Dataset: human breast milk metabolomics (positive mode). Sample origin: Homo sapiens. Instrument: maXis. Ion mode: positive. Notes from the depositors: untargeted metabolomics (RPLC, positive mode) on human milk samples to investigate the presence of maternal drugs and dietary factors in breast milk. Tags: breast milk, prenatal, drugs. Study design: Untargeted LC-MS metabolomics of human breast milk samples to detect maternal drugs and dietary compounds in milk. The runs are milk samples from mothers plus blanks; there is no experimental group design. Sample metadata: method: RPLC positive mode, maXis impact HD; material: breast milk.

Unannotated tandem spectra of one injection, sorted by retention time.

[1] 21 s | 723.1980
mz,intensity
381.0801,100
382.0833,17
383.0803,11

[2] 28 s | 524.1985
mz,intensity
123.0446,11
132.0996,11
136.0768,96
147.0431,10
148.0457,16
165.0548,100
182.0816,83
183.0854,19
184.0746,17
277.0014,10

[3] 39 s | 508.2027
mz,intensity
103.0555,9
120.0811,100
121.0833,13
131.0479,11
145.0518,8
166.0864,92
167.0874,11
261.0226,8
321.0511,6
365.1100,9

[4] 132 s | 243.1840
mz,intensity
81.0696,14
84.0838,14
96.0890,6
102.0096,6
102.0920,100
103.0949,15
105.0739,12
123.1168,41
124.1207,8
128.1074,18

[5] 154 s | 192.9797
mz,intensity
95.0260,6
107.0505,7
109.0403,9
110.0710,44
120.8944,6
123.0429,31
124.0545,6
135.0501,5
138.0667,100
178.9632,6

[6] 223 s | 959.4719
mz,intensity
143.1171,10
183.1497,33
189.1251,9
211.1447,27
212.1498,8
286.1760,100
287.1795,25
385.2431,8
673.3359,8
858.9011,16

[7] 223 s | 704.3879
mz,intensity
101.0723,33
110.0712,100
183.1486,38
205.1186,27
249.0981,37
266.1252,47
320.1672,33
374.1963,28
379.2141,44
542.2711,41

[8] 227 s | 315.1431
mz,intensity
77.0384,10
96.9578,7
105.0692,12
123.0799,11
133.0645,100
133.0893,7
134.0668,9
135.0768,8
153.0507,7
161.0895,7

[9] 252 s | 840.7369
mz,intensity
183.1533,100
199.1842,46
205.1215,57
243.1130,46
280.1729,51
298.1822,40
365.2128,45
372.1553,37
448.2398,39
598.3318,39

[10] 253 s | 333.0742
mz,intensity
123.1149,14
148.1377,12
155.0763,10
156.0793,11
218.0239,10
244.9108,10
250.0550,11
303.8792,11
331.2291,10
333.0700,100

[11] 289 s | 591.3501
mz,intensity
117.0702,7
191.0871,5
233.1324,20
234.1333,6
278.1906,100
279.1932,27

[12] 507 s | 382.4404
mz,intensity
97.1069,8
121.0716,9
161.0646,9
171.0069,9
214.2551,23
224.0105,8
225.1932,8
228.0630,8
297.1097,8
382.4396,100

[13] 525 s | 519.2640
mz,intensity
87.0416,7
98.0715,8
133.0880,7
172.1012,11
251.0464,11
307.1097,20
363.1709,18
380.2906,10
410.7854,6
519.2635,100

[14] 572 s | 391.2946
mz,intensity
93.0737,4
109.0712,3
119.0925,5
121.0383,3
122.9874,4
149.0283,100
150.0335,14
262.2449,4
389.2597,11
389.3526,5

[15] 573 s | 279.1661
mz,intensity
121.0293,26
149.0286,100
150.0333,17
155.0921,13
172.1041,14
191.0905,17
201.0594,12
205.1051,21
218.1138,21
233.1364,20

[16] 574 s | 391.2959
mz,intensity
97.0689,13
149.0280,100
150.0339,17
160.1272,12
165.0954,12
171.0041,15
172.1012,17
281.2090,14
389.2662,25
389.3155,15

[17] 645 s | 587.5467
mz,intensity
57.0557,9
256.1762,8
261.0993,8
283.0901,8
294.1324,9
366.1035,8
460.3215,10
560.4679,8
585.4130,9
587.5460,100

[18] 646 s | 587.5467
mz,intensity
180.8510,10
190.9047,10
217.0500,9
226.0830,9
316.1546,9
337.0818,10
365.1116,9
543.3770,9
585.4532,13
587.5490,100

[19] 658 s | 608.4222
mz,intensity
101.0182,11
172.0926,11
181.0784,11
277.2182,10
311.2967,11
343.2154,17
403.2603,10
423.3149,12
446.3557,10
608.4214,100

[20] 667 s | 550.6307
mz,intensity
111.0397,11
172.0989,11
235.2042,11
277.1405,14
287.1740,12
315.1985,12
365.1068,12
498.4838,12
503.3094,16
550.6316,100

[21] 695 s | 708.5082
mz,intensity
439.2050,24
495.2643,88
496.2667,26
551.3286,100
552.3299,38
553.3345,10
607.3892,89
608.3918,47
663.4503,59
664.4547,44

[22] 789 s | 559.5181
mz,intensity
184.1198,6
217.0392,6
234.1956,8
243.9724,7
303.9860,7
333.2185,8
435.4013,6
483.3803,6
513.2902,6
559.5179,100

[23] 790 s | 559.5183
mz,intensity
193.0870,5
196.8535,5
198.0826,5
217.0832,5
231.0487,6
239.1989,5
357.1957,6
454.9830,5
511.4499,5
559.5190,100

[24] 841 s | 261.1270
mz,intensity
94.0676,8
109.9838,8
161.0940,11
178.1208,9
179.1043,10
187.0728,11
202.0840,11
220.1653,11
259.1970,8
261.1258,100
